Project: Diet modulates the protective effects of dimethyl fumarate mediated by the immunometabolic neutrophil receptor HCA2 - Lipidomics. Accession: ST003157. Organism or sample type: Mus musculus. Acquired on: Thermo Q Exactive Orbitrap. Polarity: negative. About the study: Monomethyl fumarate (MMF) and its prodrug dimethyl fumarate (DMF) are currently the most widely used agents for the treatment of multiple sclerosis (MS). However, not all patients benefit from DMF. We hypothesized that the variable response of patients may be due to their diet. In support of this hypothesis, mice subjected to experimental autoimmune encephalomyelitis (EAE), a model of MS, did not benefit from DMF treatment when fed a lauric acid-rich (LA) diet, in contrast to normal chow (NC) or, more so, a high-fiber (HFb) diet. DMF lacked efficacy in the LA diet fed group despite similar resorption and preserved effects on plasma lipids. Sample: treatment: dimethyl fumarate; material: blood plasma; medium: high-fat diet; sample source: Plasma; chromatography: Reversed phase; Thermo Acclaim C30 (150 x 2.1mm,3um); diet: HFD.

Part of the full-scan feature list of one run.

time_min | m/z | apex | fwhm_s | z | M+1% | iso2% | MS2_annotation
10.00 | 764.525 | 1.4e7 | 13 | 1 | 49 | 13 | PE 38:5, C43H76NO8P [M-H]-
10.00 | 832.513 | 2.0e6 | 13 | 1 | 52 | 14 |
10.00 | 904.609 | 1.7e6 | 17 | 1 | 58 | - | PC 42:7, C50H86NO8P [M+HCOO]-
10.00 | 848.546 | 1.6e6 | 17 | 1 | 55 | - |
10.00 | 900.500 | 8.9e5 | 13 | 1 | 48 | - |
10.07 | 786.567 | 2.8e6 | 16 | 1 | 48 | - |
10.12 | 812.583 | 2.1e7 | 18 | 1 | 49 | 13 |
10.12 | 816.578 | 2.0e7 | 18 | 1 | 49 | 13 | PC 35:2, C43H82NO8P [M+HCOO]-
10.12 | 790.540 | 5.1e6 | 18 | 1 | 51 | - | PE 40:6, C45H78NO8P [M-H]-
10.12 | 752.561 | 2.4e6 | 18 | 1 | 51 | 13 |
10.12 | 756.556 | 2.3e6 | 18 | 1 | 46 | 11 | C42H79NO8P-
10.12 | 884.564 | 1.6e6 | 18 | - | - | - | C45H84NNaO12P-
10.12 | 880.569 | 1.4e6 | 14 | 1 | 56 | 18 |
10.18 | 854.593 | 2.7e7 | 17 | 1 | 54 | 15 | C46H84NO8P [M+HCOO]-
10.18 | 838.598 | 2.0e7 | 17 | 1 | 52 | 14 |
10.18 | 722.514 | 1.3e7 | 14 | 1 | 45 | 12 | C41H74NO7P [M-H]-
10.18 | 922.580 | 2.7e6 | 17 | 1 | 52 | 15 | C48H86NNaO12P-
10.18 | 906.585 | 1.8e6 | 14 | 1 | 55 | - |
10.18 | 790.502 | 1.4e6 | 14 | - | - | - |
10.18 | 806.536 | 1.2e6 | 18 | 1 | 53 | - |
10.18 | 843.592 | 1.2e6 | 35 | - | - | - |
10.18 | 990.568 | 1.1e6 | 14 | 1 | 60 | 21 |
10.18 | 795.575 | 1.1e6 | 17 | - | - | - |
10.18 | 779.582 | 9.9e5 | 10 | - | - | - |
10.23 | 473.400 | 2.8e7 | 14 | 1 | 35 | 6 | C31H53O3-
10.23 | 519.406 | 2.6e6 | 14 | - | - | - |
10.23 | 752.525 | 8.8e5 | 10 | - | - | - | C42H76NO8P [M-H]-
10.30 | 748.530 | 3.4e6 | 16 | 1 | 46 | - |
10.30 | 1082.556 | 1.1e6 | 24 | 1 | 51 | - |
10.30 | 1688.185 | 9.8e5 | 20 | 1 | 107 | - |
10.35 | 878.593 | 1.0e8 | 18 | 1 | 55 | 19 | PC 40:6, C48H84NO8P [M+HCOO]-
10.35 | 946.580 | 7.5e6 | 14 | 1 | 55 | 20 | C50H86NNaO12P-
10.35 | 1713.189 | 3.9e6 | 10 | 1 | 62 | - |
10.35 | 819.574 | 3.6e6 | 14 | 1 | 30 | - |
10.35 | 1014.568 | 2.8e6 | 14 | 1 | 55 | 20 |
10.35 | 848.628 | 2.1e6 | 14 | - | - | - |
10.35 | 1782.179 | 1.1e6 | 14 | 1 | 49 | - |
10.35 | 892.608 | 1.0e6 | 18 | 1 | 54 | 22 |
10.35 | 802.620 | 9.8e5 | 14 | 1 | 59 | - |
10.39 | 775.599 | 1.7e7 | 14 | 1 | 48 | 12 | SM 36:1;O2, C41H83N2O6P [M+HCOO]-
10.39 | 887.566 | 5.5e6 | 14 | 1 | 51 | 16 |
10.39 | 788.582 | 5.0e6 | 21 | 1 | 47 | 12 |
10.39 | 715.577 | 4.4e6 | 14 | 1 | 45 | 12 |
10.39 | 1612.150 | 3.0e6 | 14 | 1 | 98 | - |
10.39 | 911.567 | 2.8e6 | 14 | 1 | 58 | 17 | PI 40:5, C49H85O13P [M-H]-
10.39 | 582.511 | 1.6e6 | 14 | - | - | - |
10.39 | 1680.139 | 1.2e6 | 14 | 1 | 107 | - |
10.39 | 877.646 | 1.2e6 | 14 | - | - | - |
10.39 | 1609.193 | 1.1e6 | 14 | 1 | 98 | 59 |
10.39 | 773.535 | 9.0e5 | 14 | 1 | 66 | 24 |
10.46 | 778.562 | 5.3e7 | 17 | 1 | 46 | 12 |
10.46 | 718.540 | 9.1e6 | 17 | 1 | 42 | 10 |
10.46 | 846.549 | 2.4e6 | 17 | 1 | 47 | - |
10.46 | 1452.858 | 2.1e6 | 14 | 1 | 72 | 43 |
10.46 | 836.582 | 1.4e6 | 14 | 1 | 54 | - |
10.46 | 815.601 | 1.4e6 | 14 | - | - | - |
10.46 | 864.613 | 1.0e6 | 17 | 1 | 47 | - |
10.46 | 1706.157 | 9.3e5 | 18 | 1 | 90 | - |
10.46 | 1512.120 | 9.0e5 | 11 | - | - | - |
10.52 | 824.545 | 1.4e7 | 18 | 1 | 50 | - |
10.52 | 1538.136 | 3.7e6 | 15 | 1 | 104 | 55 |
10.52 | 1638.167 | 2.4e6 | 15 | 1 | 107 | - |
10.52 | 698.514 | 1.9e6 | 15 | 1 | 41 | - | C39H74NO7P [M-H]-
10.52 | 2298.709 | 1.4e6 | 11 | - | - | - |
10.52 | 1606.121 | 1.1e6 | 15 | 1 | 78 | - |
10.52 | 1584.120 | 1.0e6 | 15 | - | - | - |
10.52 | 1535.175 | 8.8e5 | 15 | 1 | 98 | - |
10.58 | 804.578 | 3.3e8 | 17 | 1 | 49 | 13 |
10.58 | 744.556 | 4.6e7 | 17 | 1 | 45 | 11 |
10.58 | 1564.153 | 3.1e7 | 15 | 1 | 97 | 49 |
10.58 | 872.564 | 9.6e6 | 17 | 1 | 51 | 15 |
10.58 | 1632.139 | 5.8e6 | 15 | 1 | 98 | 51 |
10.58 | 2323.720 | 5.2e6 | 15 | 1 | 141 | 101 |
10.58 | 818.594 | 3.0e6 | 13 | 1 | 45 | 13 |
10.58 | 1426.842 | 2.8e6 | 15 | 1 | 77 | 36 |
10.58 | 866.592 | 2.4e6 | 17 | 1 | 51 | - |
10.58 | 2391.707 | 2.2e6 | 15 | 1 | 120 | 97 |
10.58 | 940.551 | 1.6e6 | 19 | 1 | 46 | 16 |
10.58 | 848.602 | 1.3e6 | 17 | - | - | - |
10.58 | 2327.733 | 1.2e6 | 15 | - | - | - |
10.58 | 724.530 | 1.0e6 | 17 | 1 | 47 | - | C41H76NO7P [M-H]-
10.65 | 1700.127 | 1.8e6 | 15 | 1 | 77 | 45 |
10.65 | 766.541 | 1.2e6 | 17 | 1 | 48 | - |
10.70 | 1590.167 | 4.3e6 | 14 | 1 | 85 | 43 |
10.70 | 1682.156 | 2.3e6 | 10 | 1 | 108 | 64 |
10.70 | 827.628 | 1.9e6 | 14 | 1 | 56 | - | SM 40:3;O2, C45H87N2O6P [M+HCOO]-
10.70 | 2373.737 | 1.6e6 | 10 | 1 | 134 | - |
10.70 | 899.566 | 1.5e6 | 14 | 1 | 50 | - | PI 39:4, C48H85O13P [M-H]-
10.70 | 898.580 | 1.3e6 | 14 | - | - | - |
10.70 | 2443.730 | 9.0e5 | 10 | 1 | 57 | - |
10.75 | 830.593 | 4.1e7 | 17 | 1 | 50 | 15 | PC 36:2, C44H84NO8P [M+HCOO]-
10.75 | 1614.167 | 1.6e7 | 14 | 1 | 98 | 51 |
10.75 | 1478.872 | 4.0e6 | 14 | 1 | 84 | 41 |
10.75 | 881.611 | 3.9e6 | 20 | 1 | 34 | 9 |
10.75 | 2423.750 | 3.4e6 | 10 | 1 | 136 | - |
10.82 | 854.593 | 7.9e8 | 16 | 1 | 52 | 16 | PC 38:4, C46H84NO8P [M+HCOO]-
10.82 | 1664.185 | 9.7e7 | 16 | 1 | 107 | 56 |
10.82 | 794.571 | 7.6e7 | 16 | 1 | 48 | 14 |
10.82 | 2473.764 | 1.5e7 | 16 | 1 | 164 | - |
10.82 | 868.607 | 7.8e6 | 16 | 1 | 57 | 15 | PC 38:4, C46H84NO8P [M+CH3COO]-
10.82 | 790.541 | 3.9e6 | 13 | 1 | 57 | 19 | PE 40:6, C45H78NO8P [M-H]-
10.82 | 800.546 | 2.7e6 | 16 | 1 | 56 | - |
10.82 | 844.565 | 2.3e6 | 19 | 1 | 53 | 38 |
10.82 | 2449.763 | 1.5e6 | 13 | 1 | 135 | - |
10.82 | 1690.198 | 1.5e6 | 16 | 1 | 94 | 55 |
10.82 | 795.520 | 1.3e6 | 19 | 1 | 35 | - |
10.82 | 1678.200 | 1.1e6 | 16 | 1 | 115 | 65 |
10.82 | 801.612 | 1.0e6 | 16 | - | - | - | C43H85N2O6P [M+HCOO]-
10.82 | 274.981 | 9.4e5 | 14 | - | - | - |
10.87 | 898.618 | 2.2e6 | 19 | 1 | 62 | 16 | C49H89NO11P-
10.87 | 2541.751 | 2.2e6 | 19 | 1 | 146 | - |
10.87 | 864.612 | 1.5e6 | 19 | 1 | 52 | 17 |
10.92 | 922.580 | 1.3e7 | 22 | 1 | 55 | 18 | C48H86NNaO12P-
10.92 | 1732.170 | 6.1e6 | 19 | 1 | 109 | 60 |
10.92 | 832.552 | 2.3e6 | 12 | 1 | 57 | 22 |
10.97 | 748.530 | 4.0e6 | 12 | 1 | 45 | - | C43H76NO7P [M-H]-
10.97 | 990.567 | 2.0e6 | 9 | 1 | 54 | - |
10.97 | 1452.856 | 1.9e6 | 12 | 1 | 72 | 37 |
10.97 | 1800.158 | 1.7e6 | 12 | 1 | 106 | 59 |
10.97 | 913.581 | 1.4e6 | 9 | - | - | - |
11.02 | 887.565 | 3.2e6 | 15 | 1 | 52 | - | PI 38:3, C47H85O13P [M-H]-
11.02 | 853.645 | 3.0e6 | 15 | - | - | - |
11.02 | 1708.171 | 2.9e6 | 12 | 1 | 106 | 60 |
11.02 | 2517.754 | 8.5e5 | 9 | 1 | 157 | - |
11.07 | 1640.183 | 1.4e7 | 12 | 1 | 99 | 67 |
11.07 | 2425.765 | 2.9e6 | 14 | 1 | 164 | - |
11.07 | 716.523 | 1.2e6 | 15 | 1 | 36 | - |
11.07 | 1590.168 | 1.2e6 | 17 | 1 | 71 | 42 |
11.07 | 774.545 | 9.3e5 | 14 | 1 | 62 | - |
11.12 | 830.594 | 6.7e8 | 17 | 1 | 50 | 15 | PC 36:2, C44H84NO8P [M+HCOO]-
11.12 | 1616.184 | 8.6e7 | 14 | 1 | 99 | 53 |
11.12 | 770.571 | 7.4e7 | 17 | 1 | 48 | 12 |
11.12 | 2401.766 | 1.4e7 | 14 | 1 | 154 | - |
11.12 | 844.607 | 6.9e6 | 17 | 1 | 45 | 14 |
11.12 | 820.563 | 2.2e6 | 20 | 1 | 48 | 31 |
11.12 | 874.617 | 2.0e6 | 17 | 1 | 57 | 19 |
11.12 | 771.518 | 1.2e6 | 17 | 1 | 49 | - |
11.18 | 898.580 | 1.2e7 | 30 | 1 | 53 | 15 | C46H86NNaO12P-
11.18 | 830.528 | 2.7e6 | 17 | 1 | 47 | 16 |
11.18 | 2469.751 | 2.3e6 | 20 | 1 | 149 | - |
11.18 | 830.699 | 1.4e6 | 17 | 1 | 47 | - |
11.18 | 1630.200 | 9.9e5 | 11 | 1 | 103 | 56 |
11.20 | 1684.172 | 6.7e6 | 23 | 1 | 98 | 56 |
11.26 | 850.561 | 1.5e6 | 14 | 1 | 48 | - |
11.30 | 766.541 | 4.5e7 | 15 | 1 | 48 | 12 |
11.30 | 1552.132 | 5.3e6 | 12 | 1 | 102 | 46 |
11.30 | 2337.715 | 1.1e6 | 12 | 1 | 144 | - |
11.36 | 834.528 | 2.9e6 | 16 | 1 | 43 | 11 |
11.36 | 1752.158 | 1.7e6 | 21 | 1 | 119 | 53 |
11.36 | 834.566 | 1.4e6 | 16 | 1 | 50 | 17 |
11.36 | 1620.116 | 1.4e6 | 12 | 1 | 123 | 61 |
11.40 | 966.568 | 3.2e6 | 22 | 1 | 57 | 18 |
11.40 | 1466.874 | 1.7e6 | 13 | 1 | 79 | 38 |
11.40 | 863.565 | 1.4e6 | 16 | 1 | 51 | 14 | PI 36:1, C45H85O13P [M-H]-
11.46 | 808.552 | 4.4e6 | 16 | 1 | 50 | 15 |
11.46 | 1034.556 | 1.6e6 | 19 | 1 | 57 | 18 |
11.52 | 471.385 | 1.3e6 | 13 | 1 | 35 | - |
11.52 | 1498.901 | 1.2e6 | 16 | 1 | 85 | 42 |
11.52 | 1102.543 | 8.7e5 | 16 | 1 | 60 | - |
11.57 | 840.614 | 3.6e6 | 17 | 1 | 54 | 15 |
11.57 | 868.607 | 1.9e6 | 20 | 1 | 64 | - | C48H87NO10P-
11.57 | 879.662 | 1.4e6 | 17 | - | - | - |
11.57 | 762.567 | 9.5e5 | 17 | 1 | 39 | - |
11.63 | 742.541 | 1.4e7 | 16 | 1 | 44 | 12 |
11.63 | 866.630 | 2.3e6 | 16 | 1 | 57 | - |
11.63 | 1440.858 | 1.8e6 | 16 | 1 | 84 | 38 |
11.63 | 1666.201 | 1.7e6 | 23 | 1 | 100 | 89 |
11.63 | 810.528 | 1.2e6 | 13 | 1 | 43 | - |
11.63 | 1734.189 | 9.4e5 | 16 | 1 | 97 | - |
11.68 | 880.609 | 1.5e8 | 16 | 1 | 55 | 17 |
11.68 | 820.588 | 1.0e7 | 16 | 1 | 49 | 17 |
11.68 | 948.596 | 9.7e6 | 19 | 1 | 59 | 18 |
11.68 | 1716.216 | 6.9e6 | 16 | 1 | 109 | 65 |
11.68 | 818.593 | 3.8e6 | 19 | 1 | 48 | - |
11.68 | 1784.203 | 2.8e6 | 16 | 1 | 97 | 62 |
11.68 | 1016.584 | 2.7e6 | 26 | 1 | 62 | 19 |
11.68 | 750.545 | 2.1e6 | 16 | 1 | 43 | 11 |
11.68 | 894.623 | 1.6e6 | 16 | 1 | 53 | 16 |
11.68 | 906.624 | 1.4e6 | 16 | 1 | 60 | - | C51H89NO10P-
11.68 | 1852.189 | 1.2e6 | 16 | 1 | 111 | 69 |
11.68 | 1578.147 | 9.9e5 | 13 | 1 | 106 | 51 |
11.68 | 788.582 | 9.8e5 | 16 | 1 | 48 | - |
11.74 | 856.609 | 5.1e7 | 20 | 1 | 53 | 16 | PC 38:3, C46H86NO8P [M+HCOO]-
11.74 | 1692.216 | 4.6e6 | 13 | 1 | 101 | 59 |
11.74 | 796.587 | 4.3e6 | 20 | 1 | 49 | 13 |
11.74 | 1760.202 | 2.0e6 | 16 | 1 | 104 | 62 |
11.74 | 864.614 | 1.3e6 | 16 | 1 | 48 | - |
11.74 | 1828.189 | 9.1e5 | 20 | 1 | 94 | 63 |
11.78 | 774.546 | 9.4e6 | 17 | 1 | 49 | 17 |
11.78 | 924.596 | 3.8e6 | 26 | 1 | 51 | 16 |
11.85 | 992.584 | 1.5e6 | 29 | 1 | 57 | 21 |
11.85 | 1084.571 | 1.1e6 | 29 | 1 | 61 | 23 |
11.85 | 784.552 | 9.9e5 | 16 | 1 | 51 | - |
11.85 | 842.534 | 9.0e5 | 13 | 1 | 53 | - |
11.89 | 764.583 | 3.0e6 | 20 | 1 | 46 | 13 |
11.89 | 838.599 | 2.5e6 | 16 | 1 | 56 | - |
11.89 | 810.567 | 1.7e6 | 16 | 1 | 52 | 14 |
12.00 | 790.600 | 8.7e6 | 21 | 1 | 47 | 13 |
12.00 | 730.578 | 1.3e6 | 21 | 1 | 44 | 11 |
12.05 | 868.610 | 6.5e6 | 18 | 1 | 55 | 17 | PC 39:4, C47H86NO8P [M+HCOO]-
